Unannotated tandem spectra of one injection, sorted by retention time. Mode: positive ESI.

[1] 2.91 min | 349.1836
m/z | 349.186 | 238.052 | 272.951 | 217.005 | 237.083 | 344.062 | 149.887 | 198.082 | 202.011 | 302.950 | 190.116 | 201.065 | 151.999 | 227.027 | 225.121 | 143.121 | 199.912 | 243.059
int | 100 | 16 | 15 | 15 | 14 | 13 | 13 | 13 | 13 | 12 | 11 | 11 | 11 | 11 | 11 | 10 | 10 | 10

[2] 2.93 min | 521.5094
m/z | 498.496 | 395.475 | 442.484 | 451.494 | 313.104 | 364.966 | 491.090 | 293.159 | 451.979 | 283.142 | 463.947 | 468.747 | 507.506 | 404.490 | 508.004 | 519.304 | 380.922 | 382.143
int | 100 | 53 | 45 | 30 | 24 | 22 | 21 | 21 | 21 | 20 | 20 | 20 | 20 | 20 | 20 | 19 | 19 | 19

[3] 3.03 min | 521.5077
m/z | 197.043 | 271.072 | 239.052 | 395.483 | 215.048 | 197.072 | 111.081 | 275.063 | 498.981 | 371.231 | 345.108 | 279.008 | 300.123 | 394.168 | 441.322 | 126.058 | 256.109 | 444.719
int | 100 | 66 | 47 | 44 | 37 | 27 | 27 | 25 | 25 | 25 | 25 | 23 | 23 | 22 | 22 | 21 | 21 | 20

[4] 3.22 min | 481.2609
m/z | 481.262 | 287.965 | 137.018 | 367.876 | 287.040 | 325.960 | 232.132 | 368.044 | 223.092 | 159.080 | 247.050 | 325.159 | 229.116 | 349.194 | 129.104 | 306.929 | 203.072 | 207.995
int | 100 | 8 | 6 | 6 | 6 | 6 | 6 | 6 | 6 | 6 | 6 | 6 | 5 | 5 | 5 | 5 | 5 | 5

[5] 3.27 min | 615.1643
m/z | 553.161 | 251.991 | 535.625 | 262.073 | 382.088 | 413.272 | 479.170 | 526.158 | 158.957 | 480.183 | 295.066 | 472.953 | 127.034 | 227.085 | 258.097 | 396.051 | 278.115 | 456.331
int | 100 | 26 | 25 | 20 | 20 | 19 | 18 | 18 | 17 | 17 | 17 | 16 | 16 | 16 | 16 | 16 | 15 | 15

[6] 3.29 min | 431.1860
m/z | 227.088 | 228.093 | 398.041 | 203.101 | 139.095 | 170.197 | 389.998 | 104.064 | 145.096 | 260.028 | 305.105 | 127.032 | 295.107 | 151.095 | 328.069 | 153.049 | 349.008 | 245.130
int | 100 | 12 | 10 | 9 | 8 | 8 | 8 | 8 | 8 | 8 | 7 | 7 | 7 | 7 | 7 | 7 | 7 | 7

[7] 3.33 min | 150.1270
m/z | 135.105 | 134.097 | 120.082 | 136.108 | 115.055 | 150.131 | 108.081 | 83.036 | 92.053 | 110.980 | 107.074 | 108.912 | 117.933 | 119.096 | 135.140 | 131.077 | 134.942 | 120.104
int | 100 | 64 | 28 | 27 | 23 | 21 | 11 | 11 | 11 | 10 | 9 | 9 | 8 | 8 | 7 | 7 | 7 | 7

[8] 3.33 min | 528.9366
m/z | 109.029 | 141.054 | 137.024 | 280.862 | 278.868 | 282.865 | 386.884 | 287.068 | 127.039 | 110.033 | 187.060 | 434.891 | 372.675 | 388.111 | 391.886 | 194.097 | 416.886 | 138.033
int | 100 | 55 | 53 | 48 | 22 | 21 | 17 | 15 | 13 | 12 | 12 | 12 | 11 | 11 | 11 | 10 | 10 | 10

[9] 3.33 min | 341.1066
m/z | 124.086 | 107.058 | 184.960 | 281.063 | 221.047 | 110.076 | 264.117 | 141.071 | 111.049 | 129.102 | 161.041 | 170.076 | 157.053 | 228.151 | 280.047 | 215.034 | 126.076 | 197.964
int | 100 | 38 | 29 | 24 | 22 | 21 | 21 | 20 | 19 | 19 | 19 | 18 | 18 | 18 | 18 | 18 | 17 | 17

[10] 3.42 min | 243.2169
m/z | 184.169 | 95.088 | 183.183 | 114.103 | 130.122 | 118.929 | 165.092 | 93.070 | 149.060 | 148.017 | 166.065 | 155.109 | 199.044 | 96.088 | 180.003 | 177.025 | 175.021 | 185.172
int | 100 | 72 | 47 | 32 | 27 | 16 | 14 | 12 | 12 | 12 | 12 | 11 | 11 | 11 | 11 | 10 | 10 | 10

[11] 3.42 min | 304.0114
m/z | 222.080 | 107.967 | 149.067 | 159.088 | 182.113 | 227.100 | 168.937 | 151.073 | 161.083 | 258.935 | 162.127 | 263.900 | 213.028 | 250.956 | 96.121 | 148.060 | 243.028 | 134.065
int | 100 | 95 | 89 | 86 | 81 | 80 | 76 | 75 | 75 | 72 | 70 | 69 | 64 | 64 | 59 | 58 | 58 | 57

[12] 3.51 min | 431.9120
m/z | 152.056 | 280.862 | 164.055 | 135.031 | 278.864 | 282.862 | 153.039 | 230.000 | 110.035 | 279.874 | 413.346 | 153.060 | 170.064 | 383.081 | 431.913 | 281.864 | 263.141 | 198.071
int | 100 | 42 | 34 | 27 | 21 | 13 | 7 | 6 | 6 | 6 | 6 | 6 | 6 | 6 | 6 | 5 | 5 | 5

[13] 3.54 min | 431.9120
m/z | 152.056 | 280.862 | 164.056 | 282.860 | 278.865 | 135.029 | 165.055 | 429.916 | 153.060 | 234.940 | 276.107 | 149.094 | 117.055 | 110.040 | 386.192 | 299.046 | 415.359 | 124.113
int | 100 | 72 | 60 | 41 | 36 | 27 | 16 | 12 | 10 | 10 | 9 | 9 | 9 | 9 | 9 | 8 | 8 | 8

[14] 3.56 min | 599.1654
m/z | 537.166 | 479.182 | 509.169 | 538.173 | 510.177 | 539.190 | 371.142 | 539.157 | 480.184 | 411.123 | 366.652 | 238.074 | 369.068 | 277.090 | 538.258 | 432.201 | 581.148 | 107.967
int | 100 | 70 | 70 | 27 | 22 | 19 | 18 | 17 | 16 | 15 | 14 | 13 | 13 | 13 | 13 | 12 | 12 | 12

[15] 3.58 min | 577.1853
m/z | 513.167 | 541.163 | 515.183 | 559.172 | 495.156 | 514.169 | 479.159 | 542.166 | 497.168 | 496.138 | 560.180 | 523.153 | 434.136 | 516.189 | 468.148 | 543.177 | 478.144 | 477.151
int | 100 | 71 | 61 | 58 | 56 | 55 | 54 | 45 | 43 | 42 | 39 | 37 | 34 | 29 | 26 | 25 | 23 | 22

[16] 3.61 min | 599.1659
m/z | 537.170 | 509.175 | 479.184 | 538.172 | 480.185 | 141.052 | 116.125 | 202.088 | 477.966 | 539.180 | 540.612 | 294.131 | 371.139 | 391.132 | 528.182 | 510.172 | 227.061 | 393.123
int | 100 | 41 | 37 | 37 | 26 | 14 | 14 | 12 | 12 | 12 | 12 | 12 | 12 | 11 | 11 | 11 | 11 | 11

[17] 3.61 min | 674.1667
m/z | 571.148 | 158.972 | 513.161 | 210.049 | 340.058 | 287.074 | 632.696 | 141.050 | 415.899 | 455.187 | 531.145 | 527.153 | 593.287 | 215.095 | 107.967 | 368.984 | 445.303 | 356.909
int | 100 | 53 | 49 | 47 | 46 | 44 | 43 | 42 | 42 | 42 | 42 | 41 | 41 | 41 | 40 | 40 | 39 | 38

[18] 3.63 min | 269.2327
m/z | 126.102 | 127.104 | 269.232 | 117.079 | 226.944 | 186.993 | 120.045 | 186.958 | 221.055 | 189.930 | 136.979 | 143.119 | 144.135 | 250.969 | 153.061 | 154.045 | 188.078 | 204.935
int | 100 | 21 | 21 | 19 | 15 | 14 | 14 | 14 | 14 | 12 | 11 | 11 | 11 | 11 | 11 | 10 | 10 | 10

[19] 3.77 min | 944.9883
m/z | 944.995 | 876.967 | 233.071 | 724.139 | 324.094 | 388.099 | 555.098 | 915.838 | 942.908 | 943.122 | 754.654 | 509.811 | 692.075 | 860.911 | 868.982 | 486.901 | 402.170 | 135.004
int | 100 | 47 | 40 | 40 | 38 | 38 | 38 | 38 | 38 | 37 | 36 | 35 | 35 | 35 | 35 | 32 | 31 | 30

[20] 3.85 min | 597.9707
m/z | 128.070 | 272.087 | 537.170 | 415.943 | 100.077 | 157.058 | 326.132 | 266.136 | 475.172 | 129.072 | 324.875 | 199.181 | 501.910 | 435.172 | 495.010 | 507.961 | 156.075 | 403.912
int | 100 | 16 | 16 | 14 | 14 | 14 | 13 | 13 | 13 | 13 | 12 | 12 | 12 | 11 | 11 | 11 | 11 | 11

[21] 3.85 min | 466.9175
m/z | 280.858 | 278.864 | 109.029 | 141.055 | 113.062 | 137.022 | 265.986 | 198.082 | 348.833 | 127.039 | 115.063 | 322.937 | 290.859 | 101.951 | 200.115 | 139.039 | 344.901 | 397.875
int | 100 | 46 | 41 | 31 | 20 | 19 | 18 | 16 | 16 | 16 | 15 | 15 | 14 | 14 | 14 | 14 | 14 | 14

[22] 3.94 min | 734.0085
m/z | 379.136 | 380.137 | 601.969 | 148.063 | 734.008 | 202.107 | 232.068 | 169.048 | 480.829 | 603.966 | 599.977 | 410.240 | 275.116 | 311.177 | 377.160 | 439.851 | 170.057 | 381.140
int | 100 | 19 | 12 | 7 | 6 | 6 | 6 | 5 | 5 | 5 | 5 | 4 | 4 | 4 | 4 | 4 | 4 | 4

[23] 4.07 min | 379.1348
m/z | 217.047 | 218.044 | 110.033 | 125.025 | 235.058 | 128.993 | 209.010 | 128.046 | 224.940 | 330.974 | 132.997 | 332.975 | 153.055 | 175.030 | 239.082 | 336.876 | 190.995 | 309.939
int | 100 | 31 | 28 | 26 | 17 | 17 | 17 | 16 | 16 | 16 | 15 | 15 | 15 | 15 | 15 | 15 | 15 | 15

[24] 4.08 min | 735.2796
m/z | 379.135 | 380.136 | 381.136 | 665.837 | 232.057 | 673.134 | 440.891 | 499.799 | 218.165 | 392.968 | 530.897 | 169.048 | 387.652 | 351.071 | 588.170 | 232.078 | 282.119 | 201.989
int | 100 | 29 | 17 | 7 | 7 | 6 | 6 | 6 | 6 | 6 | 6 | 6 | 6 | 6 | 6 | 5 | 5 | 5

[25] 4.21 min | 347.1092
m/z | 149.103 | 223.113 | 230.045 | 182.097 | 138.017 | 166.070 | 345.219 | 217.048 | 197.010 | 343.874 | 105.069 | 149.055 | 120.082 | 188.946 | 257.116 | 169.095 | 215.107 | 279.161
int | 100 | 93 | 83 | 78 | 73 | 73 | 73 | 70 | 67 | 67 | 65 | 63 | 62 | 62 | 62 | 60 | 57 | 57

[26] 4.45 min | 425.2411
m/z | 283.143 | 425.239 | 342.190 | 229.104 | 139.041 | 331.218 | 192.089 | 311.175 | 341.183 | 286.996 | 423.238 | 314.119 | 191.087 | 217.096 | 166.078 | 297.821 | 349.172 | 219.089
int | 100 | 34 | 33 | 24 | 23 | 22 | 21 | 20 | 20 | 18 | 18 | 17 | 16 | 16 | 15 | 15 | 15 | 15

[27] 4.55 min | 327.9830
m/z | 322.873 | 280.864 | 320.876 | 182.996 | 219.016 | 164.985 | 270.939 | 259.932 | 143.002 | 229.926 | 202.956 | 203.025 | 185.008 | 260.857 | 213.915 | 324.876 | 141.055 | 201.009
int | 100 | 93 | 66 | 64 | 44 | 38 | 37 | 36 | 33 | 32 | 32 | 29 | 28 | 28 | 27 | 27 | 27 | 27

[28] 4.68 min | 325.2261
m/z | 224.107 | 194.095 | 225.107 | 195.100 | 196.112 | 226.108 | 213.920 | 195.009 | 119.999 | 167.075 | 224.003 | 148.999 | 254.100 | 215.066 | 205.106 | 197.114 | 262.948 | 186.987
int | 100 | 64 | 14 | 14 | 10 | 8 | 8 | 8 | 7 | 7 | 7 | 6 | 6 | 6 | 6 | 6 | 6 | 6

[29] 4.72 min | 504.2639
m/z | 504.267 | 342.182 | 381.222 | 486.257 | 142.930 | 265.023 | 174.113 | 368.904 | 330.105 | 416.207 | 135.076 | 435.127 | 147.120 | 332.170 | 352.972 | 466.222 | 191.141 | 299.162
int | 100 | 9 | 8 | 8 | 7 | 7 | 7 | 7 | 7 | 7 | 7 | 7 | 7 | 7 | 7 | 7 | 6 | 6

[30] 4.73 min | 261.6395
m/z | 153.061 | 226.971 | 196.006 | 143.045 | 245.120 | 216.024 | 162.939 | 225.086 | 135.115 | 202.914 | 126.022 | 118.082 | 241.003 | 133.101 | 221.156 | 169.056 | 178.915 | 171.031
int | 100 | 89 | 88 | 84 | 82 | 81 | 77 | 77 | 75 | 74 | 71 | 66 | 66 | 63 | 60 | 58 | 55 | 52

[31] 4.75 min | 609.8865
m/z | 268.165 | 286.176 | 269.169 | 242.149 | 340.260 | 461.203 | 287.176 | 326.135 | 468.928 | 606.780 | 288.176 | 410.764 | 494.350 | 324.184 | 394.768 | 507.916 | 226.950 | 331.212
int | 100 | 38 | 27 | 14 | 8 | 6 | 6 | 6 | 5 | 5 | 5 | 5 | 5 | 5 | 5 | 5 | 5 | 5

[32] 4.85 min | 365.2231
m/z | 161.038 | 123.116 | 115.031 | 135.119 | 165.054 | 247.961 | 137.096 | 101.955 | 306.243 | 322.928 | 107.969 | 109.102 | 203.028 | 116.032 | 134.028 | 188.917 | 354.878 | 186.118
int | 100 | 58 | 34 | 26 | 14 | 13 | 12 | 12 | 12 | 11 | 11 | 11 | 11 | 10 | 10 | 10 | 10 | 10

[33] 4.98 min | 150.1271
m/z | 135.104 | 134.096 | 120.080 | 136.106 | 150.127 | 117.057 | 118.062
int | 100 | 42 | 26 | 17 | 11 | 6 | 5

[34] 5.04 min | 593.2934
m/z | 593.291 | 591.273 | 288.019 | 456.183 | 351.213 | 469.308 | 441.165 | 185.085 | 287.121 | 184.038 | 276.068 | 101.041 | 577.872 | 143.031 | 431.258 | 225.041 | 311.139 | 557.037
int | 100 | 13 | 12 | 11 | 11 | 10 | 10 | 10 | 10 | 10 | 10 | 10 | 10 | 9 | 9 | 9 | 9 | 9

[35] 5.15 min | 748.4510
m/z | 196.133 | 748.451 | 731.432 | 421.220 | 220.044 | 283.213 | 540.565 | 243.941 | 510.206 | 516.202 | 198.143 | 732.418 | 147.115 | 401.173 | 409.249 | 380.946 | 594.839 | 667.348
int | 100 | 42 | 37 | 20 | 20 | 19 | 19 | 19 | 18 | 18 | 17 | 17 | 17 | 17 | 17 | 16 | 16 | 16

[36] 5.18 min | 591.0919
m/z | 367.075 | 432.180 | 341.088 | 198.968 | 253.102 | 431.042 | 521.761 | 197.039 | 252.052 | 433.116 | 219.136 | 177.059 | 591.100 | 371.005 | 495.046 | 188.135 | 197.145 | 229.171
int | 100 | 34 | 23 | 20 | 20 | 20 | 19 | 19 | 18 | 18 | 18 | 18 | 18 | 17 | 17 | 17 | 17 | 16

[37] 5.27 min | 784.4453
m/z | 784.444 | 325.953 | 285.098 | 379.095 | 390.231 | 546.774 | 687.570 | 176.102 | 395.176 | 639.315 | 401.197 | 510.296 | 524.797 | 268.994 | 318.195 | 383.249 | 671.983 | 351.157
int | 100 | 11 | 10 | 10 | 9 | 9 | 9 | 8 | 8 | 8 | 8 | 8 | 8 | 8 | 8 | 7 | 7 | 7

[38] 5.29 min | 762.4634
m/z | 196.133 | 745.444 | 746.445 | 762.466 | 197.136 | 225.120 | 325.159 | 521.310 | 347.211 | 387.212 | 117.998 | 747.475 | 226.135 | 438.984 | 148.107 | 331.198 | 690.213 | 315.238
int | 100 | 43 | 28 | 27 | 21 | 6 | 6 | 6 | 6 | 6 | 5 | 5 | 5 | 5 | 5 | 5 | 5 | 5

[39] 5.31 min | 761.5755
m/z | 196.133 | 745.432 | 746.443 | 653.514 | 635.502 | 747.442 | 213.159 | 321.277 | 600.495 | 671.528 | 524.383 | 351.258 | 689.536 | 517.436 | 617.481 | 135.124 | 437.247 | 672.543
int | 100 | 36 | 18 | 14 | 14 | 13 | 13 | 12 | 12 | 11 | 10 | 10 | 9 | 9 | 9 | 9 | 9 | 9

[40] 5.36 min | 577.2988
m/z | 577.296 | 362.142 | 427.188 | 283.273 | 331.112 | 413.313 | 239.181 | 568.946 | 166.076 | 139.071 | 385.156 | 195.135 | 416.264 | 427.143 | 482.952 | 278.161 | 373.182 | 562.357
int | 100 | 23 | 23 | 21 | 20 | 20 | 19 | 18 | 18 | 18 | 18 | 17 | 17 | 17 | 17 | 17 | 17 | 17

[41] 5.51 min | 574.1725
m/z | 168.079 | 289.683 | 393.146 | 169.080 | 556.169 | 150.067 | 228.162 | 437.114 | 447.228 | 100.111 | 492.234 | 305.071 | 128.948 | 355.254 | 554.176 | 210.150 | 507.240 | 525.163
int | 100 | 23 | 22 | 22 | 21 | 19 | 19 | 19 | 18 | 18 | 18 | 18 | 17 | 17 | 17 | 17 | 17 | 17

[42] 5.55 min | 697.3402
m/z | 697.340 | 226.968 | 459.205 | 538.817 | 463.300 | 537.304 | 129.104 | 616.210 | 583.141 | 317.202 | 391.241 | 353.140 | 587.513 | 421.241 | 359.209 | 655.397 | 309.239 | 392.254
int | 100 | 20 | 20 | 19 | 18 | 18 | 17 | 17 | 17 | 17 | 16 | 16 | 16 | 15 | 15 | 15 | 15 | 15

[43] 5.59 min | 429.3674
m/z | 116.072 | 370.293 | 429.373 | 158.083 | 371.299 | 180.080 | 352.289 | 231.097 | 291.094 | 207.187 | 217.120 | 112.078 | 219.213 | 223.143 | 259.067 | 159.091 | 233.053 | 95.082
int | 100 | 71 | 71 | 50 | 25 | 24 | 22 | 19 | 19 | 18 | 18 | 16 | 16 | 16 | 16 | 16 | 16 | 15

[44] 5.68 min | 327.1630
m/z | 279.039 | 145.049 | 127.038 | 219.015 | 201.009 | 261.027 | 161.029 | 158.997 | 121.100 | 146.052 | 109.030 | 170.032 | 237.024 | 177.006 | 191.041 | 97.029 | 149.135 | 163.058
int | 100 | 83 | 52 | 48 | 44 | 42 | 39 | 38 | 36 | 34 | 32 | 31 | 30 | 24 | 23 | 23 | 21 | 20

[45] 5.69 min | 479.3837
m/z | 479.385 | 116.070 | 420.311 | 158.081 | 121.102 | 421.313 | 402.296 | 117.075 | 112.078 | 189.124 | 107.083 | 119.087 | 377.327 | 184.071 | 281.223 | 198.003 | 233.992 | 259.244
int | 100 | 64 | 54 | 38 | 13 | 12 | 10 | 9 | 8 | 8 | 7 | 7 | 7 | 6 | 6 | 6 | 6 | 5

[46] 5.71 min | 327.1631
m/z | 191.039 | 261.031 | 219.015 | 279.038 | 145.049 | 127.039 | 158.999 | 149.130 | 182.029 | 135.119 | 131.017 | 109.030 | 137.133 | 170.033 | 211.037 | 209.046 | 192.039 | 182.995
int | 100 | 53 | 47 | 46 | 43 | 41 | 39 | 38 | 30 | 30 | 26 | 21 | 18 | 18 | 18 | 18 | 17 | 17

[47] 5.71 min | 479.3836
m/z | 479.388 | 420.310 | 421.311 | 116.072 | 402.302 | 158.081 | 117.076 | 217.158 | 319.681 | 325.124 | 137.096 | 279.048 | 402.366 | 124.078 | 86.098 | 286.111 | 287.263 | 339.167
int | 100 | 49 | 35 | 30 | 29 | 23 | 15 | 13 | 11 | 10 | 9 | 9 | 9 | 9 | 8 | 8 | 8 | 8

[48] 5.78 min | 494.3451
m/z | 184.072 | 236.149 | 494.349 | 237.150 | 125.002 | 476.338 | 162.111 | 477.337 | 185.079 | 311.259 | 455.167 | 394.239 | 108.085 | 144.105 | 201.135 | 237.215 | 133.101 | 492.333
int | 100 | 94 | 69 | 12 | 11 | 11 | 11 | 11 | 9 | 7 | 7 | 7 | 7 | 7 | 7 | 7 | 7 | 7

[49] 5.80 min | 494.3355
m/z | 184.072 | 236.149 | 345.208 | 185.073 | 476.350 | 135.009 | 377.179 | 239.027 | 129.050 | 414.281 | 186.071 | 237.153 | 224.877 | 180.166 | 389.001 | 429.165 | 343.129 | 440.114
int | 100 | 43 | 10 | 9 | 9 | 9 | 8 | 8 | 8 | 7 | 7 | 7 | 7 | 7 | 7 | 7 | 7 | 7

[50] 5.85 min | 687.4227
m/z | 382.209 | 687.420 | 302.146 | 383.209 | 274.151 | 273.147 | 275.162 | 405.253 | 361.919 | 551.041 | 685.379 | 354.244 | 417.109 | 340.186 | 191.097 | 107.971 | 172.118 | 175.071
int | 100 | 42 | 31 | 29 | 28 | 27 | 21 | 21 | 21 | 21 | 19 | 17 | 17 | 16 | 16 | 16 | 16 | 16

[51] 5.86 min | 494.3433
m/z | 236.150 | 494.348 | 184.072 | 237.150 | 476.334 | 104.109 | 492.330 | 124.999 | 207.143 | 375.084 | 199.027 | 251.086 | 425.262 | 117.074 | 223.143 | 475.327 | 318.121 | 116.073
int | 100 | 72 | 48 | 27 | 18 | 16 | 13 | 13 | 11 | 11 | 11 | 11 | 11 | 10 | 10 | 10 | 10 | 10

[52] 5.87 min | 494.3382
m/z | 184.073 | 236.148 | 104.108 | 237.153 | 311.259 | 476.322 | 432.351 | 476.350 | 185.075 | 345.241 | 435.181 | 258.104 | 352.094 | 173.083 | 418.257 | 105.120 | 138.069 | 198.088
int | 100 | 59 | 49 | 27 | 24 | 19 | 16 | 16 | 15 | 12 | 12 | 11 | 11 | 11 | 10 | 9 | 9 | 9

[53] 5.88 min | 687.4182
m/z | 382.210 | 383.214 | 685.400 | 687.422 | 303.153 | 274.154 | 302.150 | 275.160 | 192.106 | 258.139 | 318.196 | 231.136 | 242.197 | 377.207 | 221.159 | 304.904 | 226.953 | 353.205
int | 100 | 56 | 45 | 44 | 41 | 39 | 32 | 31 | 30 | 22 | 21 | 21 | 21 | 20 | 20 | 20 | 19 | 19

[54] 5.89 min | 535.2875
m/z | 535.291 | 383.182 | 533.271 | 241.164 | 351.193 | 299.879 | 184.079 | 227.126 | 104.108 | 404.860 | 517.277 | 467.279 | 453.394 | 171.010 | 187.145 | 435.081 | 473.308 | 508.086
int | 100 | 7 | 6 | 5 | 5 | 4 | 4 | 4 | 4 | 4 | 4 | 4 | 4 | 4 | 4 | 4 | 4 | 4

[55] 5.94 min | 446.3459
m/z | 446.347 | 236.150 | 332.296 | 107.049 | 144.103 | 221.052 | 108.052 | 429.340 | 428.334 | 237.152 | 285.235 | 198.144 | 226.252 | 333.301 | 350.301 | 331.738 | 94.066 | 271.215
int | 100 | 53 | 16 | 15 | 8 | 7 | 7 | 7 | 7 | 7 | 6 | 6 | 6 | 5 | 5 | 5 | 4 | 4

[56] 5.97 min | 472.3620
m/z | 472.362 | 236.150 | 279.088 | 109.106 | 100.112 | 101.117 | 145.104 | 188.930 | 207.089 | 224.910 | 229.156 | 144.103 | 211.109 | 121.105 | 158.088 | 325.231 | 338.101 | 470.318
int | 100 | 17 | 6 | 6 | 6 | 6 | 6 | 6 | 6 | 6 | 6 | 5 | 5 | 5 | 5 | 5 | 5 | 5

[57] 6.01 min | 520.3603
m/z | 520.364 | 184.073 | 236.150 | 144.104 | 185.072 | 431.277 | 415.282 | 186.088 | 104.111 | 364.080 | 501.309 | 416.289 | 395.473 | 137.130 | 318.835 | 314.888 | 97.068 | 201.130
int | 100 | 32 | 14 | 4 | 4 | 4 | 4 | 3 | 3 | 3 | 2 | 2 | 2 | 2 | 2 | 2 | 2 | 2

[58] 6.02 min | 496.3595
m/z | 496.363 | 236.150 | 118.051 | 144.100 | 100.115 | 327.039 | 173.079 | 478.348 | 238.154 | 479.351 | 333.233 | 320.205 | 247.197 | 264.014 | 204.932 | 276.130 | 464.342 | 152.083
int | 100 | 52 | 16 | 15 | 13 | 13 | 11 | 10 | 10 | 10 | 9 | 9 | 9 | 9 | 8 | 8 | 8 | 8

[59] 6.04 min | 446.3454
m/z | 236.149 | 428.345 | 429.331 | 175.142 | 121.096 | 161.095 | 236.192 | 241.201 | 145.102 | 196.101 | 243.947 | 119.088 | 144.101 | 147.122 | 149.096 | 176.998 | 249.072 | 285.234
int | 100 | 23 | 14 | 13 | 13 | 13 | 12 | 12 | 12 | 11 | 11 | 11 | 11 | 11 | 11 | 11 | 11 | 11

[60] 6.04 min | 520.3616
m/z | 236.147 | 520.365 | 184.071 | 431.269 | 518.326 | 289.121 | 133.100 | 137.021 | 235.125 | 278.118 | 199.977 | 198.155 | 205.052 | 306.191 | 191.111 | 257.161 | 111.045 | 259.128
int | 100 | 63 | 56 | 35 | 17 | 14 | 14 | 14 | 14 | 13 | 13 | 13 | 12 | 12 | 12 | 12 | 12 | 12

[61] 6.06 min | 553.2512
m/z | 195.002 | 176.990 | 553.252 | 461.206 | 269.038 | 399.252 | 479.219 | 417.252 | 144.049 | 347.171 | 147.115 | 376.975 | 394.204 | 185.133 | 341.219 | 135.111 | 133.098 | 337.275
int | 100 | 91 | 77 | 46 | 27 | 25 | 24 | 24 | 19 | 19 | 18 | 18 | 18 | 18 | 17 | 17 | 17 | 17

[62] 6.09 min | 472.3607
m/z | 472.366 | 236.150 | 237.151 | 184.073 | 107.082 | 233.071 | 454.350 | 455.352 | 247.075 | 109.101 | 260.045 | 315.192 | 311.255 | 133.066 | 344.653 | 301.176 | 398.272 | 162.112
int | 100 | 93 | 20 | 18 | 16 | 16 | 15 | 14 | 11 | 11 | 11 | 11 | 10 | 10 | 10 | 9 | 9 | 9

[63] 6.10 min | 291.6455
m/z | 112.990 | 184.074 | 104.107 | 210.965 | 130.999 | 167.034 | 258.043 | 180.956 | 191.018 | 261.829 | 155.859 | 266.997 | 143.142 | 240.022 | 149.130 | 151.039 | 133.103 | 196.093
int | 100 | 71 | 65 | 53 | 52 | 48 | 43 | 40 | 38 | 30 | 29 | 29 | 28 | 27 | 27 | 27 | 26 | 26

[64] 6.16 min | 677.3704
m/z | 677.372 | 337.940 | 432.296 | 351.915 | 381.210 | 161.029 | 642.410 | 407.114 | 571.170 | 413.229 | 342.135 | 359.217 | 415.181 | 601.269 | 290.154 | 163.073 | 415.244 | 293.138
int | 100 | 8 | 7 | 6 | 6 | 5 | 5 | 5 | 5 | 5 | 5 | 5 | 5 | 5 | 5 | 5 | 5 | 5

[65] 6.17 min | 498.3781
m/z | 498.380 | 184.072 | 185.078 | 496.369 | 109.101 | 125.000 | 125.131 | 377.230 | 445.198 | 95.082 | 104.111 | 168.075 | 313.275 | 482.319 | 144.108 | 437.189 | 118.054 | 198.216
int | 100 | 67 | 35 | 22 | 12 | 11 | 11 | 11 | 11 | 10 | 10 | 10 | 10 | 9 | 9 | 9 | 9 | 9

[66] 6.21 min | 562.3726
m/z | 562.377 | 104.106 | 132.103 | 295.145 | 393.023 | 390.235 | 289.153 | 314.193 | 181.048 | 259.089 | 289.209 | 321.106 | 168.973 | 253.187 | 404.492 | 363.234 | 386.215 | 543.330
int | 100 | 52 | 24 | 14 | 13 | 13 | 13 | 12 | 12 | 12 | 12 | 12 | 11 | 11 | 11 | 11 | 11 | 11

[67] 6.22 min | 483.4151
m/z | 483.412 | 424.346 | 158.081 | 116.071 | 415.243 | 135.003 | 480.253 | 311.279 | 181.142 | 302.168 | 404.793 | 114.096 | 112.075 | 246.075 | 289.153 | 459.184 | 389.186 | 165.164
int | 100 | 46 | 46 | 45 | 21 | 18 | 17 | 14 | 13 | 12 | 12 | 12 | 11 | 11 | 11 | 11 | 11 | 11

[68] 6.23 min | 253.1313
m/z | 161.133 | 110.977 | 112.990 | 196.089 | 203.095 | 191.097 | 185.088 | 105.071 | 173.087 | 203.148 | 185.049 | 182.097 | 212.105 | 119.086 | 160.121 | 164.082 | 133.102 | 109.100
int | 100 | 70 | 53 | 46 | 43 | 42 | 39 | 38 | 38 | 37 | 36 | 35 | 35 | 35 | 34 | 33 | 32 | 31

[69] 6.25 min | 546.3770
m/z | 546.378 | 184.073 | 441.296 | 544.387 | 132.102 | 121.067 | 131.079 | 104.106 | 100.111 | 145.104 | 185.033 | 403.172 | 471.237 | 274.143 | 361.227 | 378.084 | 292.900 | 443.306
int | 100 | 24 | 20 | 8 | 7 | 7 | 7 | 7 | 7 | 6 | 6 | 6 | 6 | 6 | 6 | 6 | 6 | 6

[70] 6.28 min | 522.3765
m/z | 522.377 | 184.072 | 236.149 | 433.296 | 520.284 | 418.293 | 130.001 | 100.114 | 159.072 | 520.324 | 174.148 | 415.286 | 135.120 | 162.109 | 237.153 | 291.165 | 123.036 | 114.965
int | 100 | 55 | 23 | 14 | 10 | 9 | 8 | 7 | 7 | 7 | 7 | 7 | 7 | 7 | 7 | 7 | 6 | 6

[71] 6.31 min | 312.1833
m/z | 95.086 | 154.999 | 150.033 | 265.014 | 198.021 | 111.115 | 204.039 | 185.082 | 242.197 | 266.081 | 214.911 | 147.084 | 213.156 | 291.084 | 160.118 | 173.013 | 98.986 | 145.099
int | 100 | 82 | 62 | 62 | 61 | 60 | 58 | 58 | 58 | 56 | 54 | 52 | 52 | 51 | 50 | 50 | 49 | 49

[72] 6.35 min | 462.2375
m/z | 462.235 | 459.388 | 236.152 | 359.194 | 137.140 | 161.097 | 332.173 | 123.113 | 148.089 | 329.198 | 367.194 | 363.686 | 250.122 | 121.103 | 123.047 | 373.162 | 242.203 | 436.224
int | 100 | 34 | 24 | 19 | 18 | 18 | 18 | 18 | 18 | 17 | 17 | 17 | 16 | 16 | 16 | 16 | 16 | 16

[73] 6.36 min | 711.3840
m/z | 367.191 | 368.187 | 573.846 | 264.198 | 152.142 | 475.246 | 577.243 | 159.118 | 708.221 | 297.135 | 405.886 | 445.097 | 347.214 | 385.297 | 447.253 | 277.296 | 356.917 | 361.174
int | 100 | 28 | 12 | 11 | 10 | 10 | 10 | 10 | 9 | 9 | 9 | 9 | 9 | 9 | 9 | 8 | 8 | 8

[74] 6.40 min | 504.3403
m/z | 445.272 | 195.002 | 172.126 | 445.877 | 365.207 | 274.126 | 98.987 | 445.147 | 168.085 | 279.910 | 195.113 | 504.338 | 327.305 | 161.130 | 288.120 | 350.896 | 402.250 | 146.984
int | 100 | 34 | 19 | 18 | 18 | 16 | 16 | 16 | 16 | 16 | 15 | 15 | 15 | 15 | 15 | 14 | 14 | 14

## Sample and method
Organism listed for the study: Scleractinia
Instrument: maXis
Preparation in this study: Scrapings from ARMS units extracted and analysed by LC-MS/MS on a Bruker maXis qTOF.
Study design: Scrapings from autonomous reef monitoring structures (ARMS) deployed around Papua New Guinea along a known pH gradient were profiled by LC-MS. The study aims to relate the metabolomes of the reef communities to the pH gradient.
Material: ARMS unit scrapings
Setting: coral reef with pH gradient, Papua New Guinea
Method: maXis qTOF LC-MS
Study: Papua New Guinea pH gradient ARMS
